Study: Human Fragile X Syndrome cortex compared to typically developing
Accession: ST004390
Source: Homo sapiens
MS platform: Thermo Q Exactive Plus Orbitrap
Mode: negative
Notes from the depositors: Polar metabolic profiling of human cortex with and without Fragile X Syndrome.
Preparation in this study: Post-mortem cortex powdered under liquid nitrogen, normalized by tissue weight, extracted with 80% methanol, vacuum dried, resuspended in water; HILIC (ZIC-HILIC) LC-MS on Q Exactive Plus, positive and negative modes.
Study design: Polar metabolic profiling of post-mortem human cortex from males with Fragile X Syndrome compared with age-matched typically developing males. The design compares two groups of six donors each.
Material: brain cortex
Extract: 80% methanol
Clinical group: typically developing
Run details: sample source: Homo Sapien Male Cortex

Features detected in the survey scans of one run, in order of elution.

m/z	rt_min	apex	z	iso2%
285.094	10.32	4.4e4	-	-
241.059	10.34	6.8e4	-	-
244.046	10.34	4.0e4	-	-
96.008	10.36	3.6e5	-	-
427.075	10.36	2.5e5	-	-
151.037	10.36	2.0e5	2	-
130.032	10.36	2.0e5	-	-
155.045	10.36	8.9e4	-	-
200.056	10.36	7.9e4	-	-
303.060	10.36	6.3e4	-	-
302.011	10.36	4.3e4	-	-
156.066	10.36	3.9e4	-	-
302.915	10.36	3.6e4	-	-
447.063	10.36	1.4e5	1	-
357.000	10.36	4.4e4	-	-
443.017	10.38	3.6e5	1	8
325.065	10.38	2.4e5	1	-
303.069	10.38	1.5e5	-	-
423.043	10.38	1.0e5	-	-
80.964	10.38	6.3e4	-	-
325.053	10.38	4.3e4	-	-
381.061	10.38	3.9e4	-	-
74.989	10.38	3.8e4	-	-
199.001	10.38	3.5e4	-	-
563.114	10.39	3.7e5	1	6
489.077	10.39	1.4e5	1	-
461.028	10.39	1.3e5	-	-
481.001	10.39	6.0e4	-	-
303.138	10.39	3.5e4	-	-
107.035	10.41	3.8e5	-	-
145.051	10.41	1.6e5	-	-
615.260	10.41	9.1e4	-	-
535.085	10.41	7.4e4	2	-
125.035	10.41	4.5e4	-	-
124.049	10.41	4.4e4	-	-
425.007	10.41	6.7e4	-	-
629.157	10.41	3.8e4	-	-
332.021	10.43	5.6e4	-	-
93.008	10.43	4.6e4	-	-
569.239	10.44	5.7e4	1	-
643.291	10.44	5.5e4	-	-
157.051	10.46	1.1e5	-	-
121.051	10.46	9.3e4	-	-
171.066	10.46	9.2e4	-	-
120.056	10.46	8.8e4	-	-
130.040	10.46	8.8e4	-	-
118.040	10.46	8.6e4	-	-
134.035	10.46	8.2e4	-	-
147.067	10.46	5.2e4	-	-
107.043	10.46	5.1e4	-	-
175.062	10.46	4.5e4	-	-
189.077	10.46	4.2e4	-	-
187.062	10.46	3.8e4	-	-
172.062	10.46	3.6e4	-	-
629.276	10.46	9.4e4	1	-
445.025	10.46	3.6e4	-	-
286.070	10.48	5.9e4	-	-
89.020	10.48	5.7e4	-	-
186.078	10.48	4.8e4	-	-
162.066	10.48	4.5e4	-	-
117.055	10.48	4.3e4	-	-
601.244	10.48	4.2e4	-	-
545.103	10.49	1.1e5	-	-
368.059	10.49	7.1e4	1	-
393.109	10.51	9.2e4	-	-
241.012	10.53	3.1e5	1	-
118.950	10.55	7.4e4	-	-
89.026	10.55	5.8e4	-	-
276.895	10.55	3.7e4	-	-
201.135	10.58	8.9e4	-	-
334.880	10.58	3.6e4	-	-
260.078	10.60	2.7e5	-	-
122.035	10.60	1.0e5	-	-
92.024	10.60	8.9e4	-	-
136.051	10.60	8.1e4	-	-
175.062	10.60	5.7e4	-	-
95.024	10.60	4.4e4	-	-
152.926	10.60	4.2e4	-	-
147.067	10.60	3.9e4	-	-
121.028	10.63	3.0e5	-	-
242.067	10.63	1.6e5	1	-
136.948	10.63	1.1e5	-	-
252.924	10.63	1.1e5	-	-
336.888	10.63	4.0e4	-	-
86.023	10.63	3.7e4	-	-
332.110	10.63	6.8e4	-	-
304.079	10.63	6.0e4	-	-
234.914	10.65	1.7e5	-	-
250.039	10.65	8.1e4	-	-
378.981	10.65	6.0e4	-	-
216.051	10.65	4.1e4	-	-
118.997	10.65	3.5e4	-	-
414.977	10.65	4.9e4	1	-
330.902	10.67	3.7e4	-	-
338.067	10.68	4.6e4	-	-
318.989	10.68	4.1e4	-	-
149.008	10.70	1.5e5	-	-
312.891	10.70	1.0e5	-	-
353.005	10.70	6.1e4	-	-
281.004	10.70	5.6e4	-	-
190.035	10.70	4.9e4	-	-
337.000	10.70	1.5e5	-	-
294.029	10.70	1.2e5	-	-
115.075	10.72	2.6e5	-	-
318.094	10.72	1.1e5	-	-
187.024	10.72	1.1e5	-	-
143.034	10.72	6.5e4	-	-
80.964	10.72	6.0e4	-	-
263.035	10.72	4.7e4	-	-
390.982	10.72	4.2e4	-	-
124.006	10.72	3.9e4	-	-
165.040	10.75	1.5e5	-	-
305.069	10.75	1.3e5	-	-
118.040	10.75	7.4e4	-	-
216.916	10.75	5.3e4	-	-
158.943	10.75	5.3e4	-	-
99.044	10.75	4.9e4	-	-
144.056	10.75	4.3e4	-	-
148.051	10.77	1.1e5	-	-
121.051	10.77	8.1e4	-	-
633.129	10.77	6.3e4	1	-
120.011	10.77	6.0e4	-	-
105.045	10.77	5.9e4	-	-
124.050	10.77	4.4e4	-	-
154.946	10.80	1.9e5	-	-
166.974	10.80	1.8e5	-	-
96.959	10.80	1.1e5	-	-
244.952	10.80	6.2e4	-	-
232.924	10.80	5.6e4	-	-
612.149	10.82	1.7e5	-	-
218.012	10.82	1.0e5	-	-
322.930	10.82	5.3e4	-	-
173.957	10.82	4.6e4	-	-
226.942	10.82	4.6e4	-	-
238.898	10.82	4.1e4	-	-
613.142	10.82	6.5e4	1	-
246.062	10.84	1.3e5	-	-
228.051	10.84	8.8e4	1	-
375.116	10.84	5.7e4	1	-
348.105	10.87	5.4e4	1	-
220.899	10.87	4.6e4	-	-
208.934	10.87	4.2e4	-	-
202.072	10.87	4.0e4	-	-
95.024	10.87	3.8e4	-	-
111.008	10.89	3.0e5	-	-
199.969	10.89	1.7e5	-	-
168.980	10.89	1.2e5	-	-
302.065	10.89	9.5e4	-	-
313.004	10.89	5.2e4	-	-
196.928	10.89	5.1e4	-	-
588.076	10.92	1.1e5	1	5
248.060	10.92	1.1e5	1	-
80.964	10.92	6.4e4	-	-
275.018	10.94	8.9e4	-	-
288.950	10.94	8.1e4	-	-
185.056	10.94	3.7e4	-	-
107.035	10.97	3.2e5	-	-
145.051	10.97	1.0e5	-	-
259.013	10.97	9.8e4	-	-
131.035	10.97	7.5e4	-	-
172.062	10.97	4.8e4	-	-
113.034	10.99	1.6e5	-	-
397.038	10.99	1.2e5	1	10
219.051	10.99	4.8e4	-	-
191.008	10.99	3.6e4	-	-
293.045	11.01	2.7e5	-	-
103.002	11.01	1.5e5	-	-
87.007	11.01	1.4e5	-	-
105.018	11.01	6.3e4	-	-
355.088	11.01	4.8e4	-	-
464.000	11.01	4.8e4	-	-
351.057	11.02	9.8e4	1	-
94.992	11.04	5.4e4	-	-
132.056	11.06	2.4e5	-	-
145.051	11.06	1.6e5	-	-
131.035	11.06	1.3e5	-	-
122.035	11.06	1.1e5	-	-
148.051	11.06	1.1e5	-	-
121.051	11.06	1.0e5	-	-
130.040	11.06	9.8e4	-	-
118.040	11.06	9.3e4	-	-
134.035	11.06	9.1e4	-	-
157.051	11.06	8.7e4	-	-
136.051	11.06	8.4e4	-	-
133.051	11.06	8.3e4	-	-
105.045	11.06	7.3e4	-	-
92.024	11.06	7.1e4	-	-
147.067	11.06	6.2e4	-	-
186.078	11.06	6.1e4	-	-
187.062	11.06	6.0e4	-	-
150.066	11.06	5.9e4	-	-
175.062	11.06	5.5e4	-	-
116.982	11.06	5.3e4	-	-
162.066	11.06	4.9e4	-	-
110.035	11.06	4.4e4	-	-
210.972	11.06	4.4e4	-	-
124.050	11.06	4.3e4	-	-
93.008	11.06	3.9e4	-	-
204.998	11.09	2.8e5	1	-
348.903	11.09	7.5e4	-	-
345.025	11.09	4.9e4	-	-
122.032	11.09	3.5e4	-	-
129.018	11.11	2.5e5	-	-
118.941	11.11	2.3e5	-	-
103.002	11.11	1.2e5	-	-
200.986	11.11	1.1e5	-	-
463.986	11.11	4.6e4	-	-
401.051	11.11	4.0e4	-	-
338.989	11.14	1.4e5	1	-
216.918	11.14	1.2e5	-	-
330.892	11.14	5.0e4	-	-
294.994	11.16	3.2e5	1	-
372.971	11.16	3.0e5	1	-
143.107	11.16	2.5e5	-	-
193.023	11.16	1.7e5	-	-
85.028	11.16	1.6e5	-	-
194.936	11.16	9.6e4	-	-
196.923	11.16	8.5e4	-	-
157.051	11.16	6.8e4	-	-
134.035	11.16	5.8e4	-	-
133.051	11.16	4.9e4	-	-
134.915	11.16	4.5e4	-	-
238.888	11.16	3.9e4	-	-
189.077	11.16	3.6e4	-	-
371.975	11.17	6.8e4	-	-
98.963	11.19	7.6e4	-	-
80.964	11.19	6.8e4	-	-
336.858	11.19	6.5e4	-	-
218.905	11.19	5.8e4	-	-
107.024	11.19	3.7e4	-	-
199.133	11.19	3.5e4	-	-
98.955	11.21	3.8e5	-	-
625.187	11.21	2.2e5	1	-
252.915	11.21	1.7e5	-	-
79.956	11.21	1.1e5	-	-
293.997	11.21	8.9e4	-	-
302.967	11.21	6.5e4	-	-
158.934	11.21	6.4e4	-	-
232.883	11.21	5.4e4	-	-
176.932	11.21	5.2e4	-	-
314.864	11.21	4.0e4	1	25
206.163	11.21	3.5e4	-	-
450.949	11.21	4.0e4	-	-
129.018	11.23	3.4e5	1	-
212.989	11.23	3.9e4	-	-
314.874	11.23	3.7e4	1	9
254.904	11.24	4.8e4	-	-
118.941	11.26	2.9e5	-	-
136.939	11.26	8.7e4	-	-
98.955	11.28	3.5e5	-	-
97.958	11.28	7.4e4	-	-
336.868	11.28	4.4e4	-	-
152.917	11.28	3.7e4	-	-
143.107	11.33	2.5e5	-	-
87.007	11.33	1.7e5	-	-
187.024	11.33	6.2e4	-	-
270.926	11.33	6.1e4	-	-
114.055	11.36	2.7e5	-	-
604.071	11.38	2.2e5	1	6
236.903	11.40	3.5e4	-	-
252.924	11.41	5.3e4	-	-
432.126	11.43	9.4e4	1	-
234.914	11.43	8.5e4	-	-
312.892	11.43	3.6e4	-	-
121.028	11.45	3.1e5	-	-
175.024	11.45	6.9e4	-	-
124.006	11.45	4.0e4	-	-
107.035	11.48	3.6e5	-	-
145.051	11.48	1.5e5	-	-
216.135	11.48	1.4e5	-	-
134.035	11.48	1.1e5	-	-
121.051	11.48	9.2e4	-	-
157.051	11.48	8.0e4	-	-
189.077	11.48	5.1e4	-	-
176.935	11.50	4.6e4	-	-
143.107	11.53	2.1e5	-	-
305.048	11.53	1.3e5	-	-
122.035	11.55	8.8e4	-	-
81.044	11.55	5.5e4	-	-
110.035	11.55	5.3e4	-	-
216.981	11.55	4.4e4	-	-
124.050	11.55	4.2e4	-	-
89.020	11.55	3.9e4	-	-
306.077	11.57	2.6e5	1	5
132.085	11.57	8.8e4	-	-
189.072	11.57	5.9e4	-	-
285.155	11.58	1.8e5	-	-
273.024	11.60	4.1e4	-	-
251.041	11.62	1.3e5	-	-
251.029	11.62	5.3e4	-	-
229.065	11.62	5.0e4	-	-
171.074	11.62	4.9e4	-	-
947.793	11.62	4.8e4	-	-
422.088	11.67	1.4e5	-	-
198.917	11.67	5.2e4	-	-
162.066	11.72	3.7e4	-	-
96.959	11.74	1.8e5	-	-
131.070	11.74	3.5e4	-	-
143.107	11.77	2.5e5	-	-
89.027	11.77	4.2e4	-	-
404.131	11.77	2.0e5	-	-
83.024	11.79	1.5e5	-	-
122.035	11.79	9.5e4	-	-
136.051	11.79	7.2e4	-	-
133.051	11.79	6.5e4	-	-
107.024	11.79	6.2e4	-	-
140.071	11.79	3.7e4	-	-
93.008	11.79	3.5e4	-	-
176.941	11.82	1.0e5	-	-
89.026	11.82	4.5e4	-	-
124.051	11.82	4.1e4	-	-
74.992	11.84	1.7e5	-	-
390.116	11.86	7.1e4	-	-
216.928	11.89	9.8e4	-	-
158.943	11.89	6.8e4	-	-
194.939	11.89	5.2e4	-	-
204.913	11.89	3.6e4	-	-
159.113	11.91	1.8e5	-	-
140.965	11.91	8.8e4	-	-
302.052	11.91	5.7e4	1	-
188.939	11.91	3.8e4	-	-
85.028	11.94	1.9e5	-	-
134.959	11.94	4.1e4	-	-
76.990	11.94	3.8e4	-	-
96.959	11.96	1.1e5	-	-
244.167	11.96	6.2e4	-	-
132.983	11.96	4.9e4	-	-
131.081	11.99	1.8e5	-	-
122.966	11.99	6.3e4	-	-
129.018	12.01	3.7e5	1	-
85.028	12.01	2.0e5	-	-
579.028	12.01	1.0e5	1	-
224.916	12.01	4.4e4	-	-
376.100	12.01	4.3e4	-	-
220.900	12.01	3.6e4	-	-
198.923	12.03	4.9e4	-	-
120.995	12.03	4.7e4	-	-
521.984	12.04	9.3e4	1	4
115.075	12.06	3.1e5	-	-
248.023	12.06	1.4e5	-	-
74.023	12.06	1.3e5	-	-
126.055	12.06	5.5e4	-	-
238.011	12.06	4.3e4	-	-
146.071	12.06	3.7e4	-	-
152.926	12.06	3.6e4	-	-
145.051	12.08	1.2e5	-	-
162.959	12.11	6.0e4	-	-
543.952	12.11	4.3e4	1	24
204.033	12.13	1.2e5	-	-
180.957	12.13	8.7e4	-	-
131.034	12.13	7.2e4	-	-
74.992	12.16	1.7e5	-	-
246.930	12.16	3.9e4	-	-
89.020	12.18	4.1e4	-	-
294.029	12.18	4.1e4	-	-
160.892	12.18	3.5e4	-	-
313.931	12.21	3.7e4	-	-
196.928	12.23	5.8e4	-	-
162.960	12.23	5.1e4	-	-
90.970	12.25	1.4e5	-	-
485.200	12.25	1.3e5	-	-
208.934	12.28	8.4e4	-	-
132.867	12.28	7.4e4	-	-
323.146	12.30	5.2e4	-	-
114.055	12.33	3.1e5	-	-
234.872	12.33	1.6e5	-	-
131.035	12.33	6.2e4	-	-
134.864	12.33	4.2e4	-	-
312.850	12.33	3.6e4	-	-
201.113	12.33	3.6e4	-	-
240.871	12.35	2.6e5	-	-
238.870	12.35	1.8e5	-	-
237.871	12.35	1.8e5	-	-
242.873	12.35	1.1e5	-	-
239.871	12.35	9.9e4	-	-
318.848	12.35	6.1e4	-	-
136.050	12.35	5.8e4	-	-
316.848	12.35	4.4e4	-	-
236.870	12.38	1.0e5	-	-
292.892	12.38	4.6e4	-	-
107.024	12.38	3.7e4	-	-
110.024	12.40	1.2e5	-	-
189.003	12.40	9.8e4	-	-
131.035	12.40	5.6e4	-	-
162.893	12.40	5.4e4	-	-
315.849	12.40	5.2e4	-	-
121.028	12.45	3.1e5	-	-
404.117	12.47	7.5e4	-	-
398.239	12.47	3.8e4	-	-
145.051	12.52	2.4e5	-	-
148.051	12.52	1.7e5	-	-
122.035	12.52	1.4e5	-	-
131.035	12.52	1.3e5	-	-
121.051	12.52	1.3e5	-	-
130.040	12.52	1.2e5	-	-
120.056	12.52	1.2e5	-	-
134.035	12.52	1.2e5	-	-
163.062	12.52	1.2e5	-	-
92.024	12.52	1.1e5	-	-
105.045	12.52	1.0e5	-	-
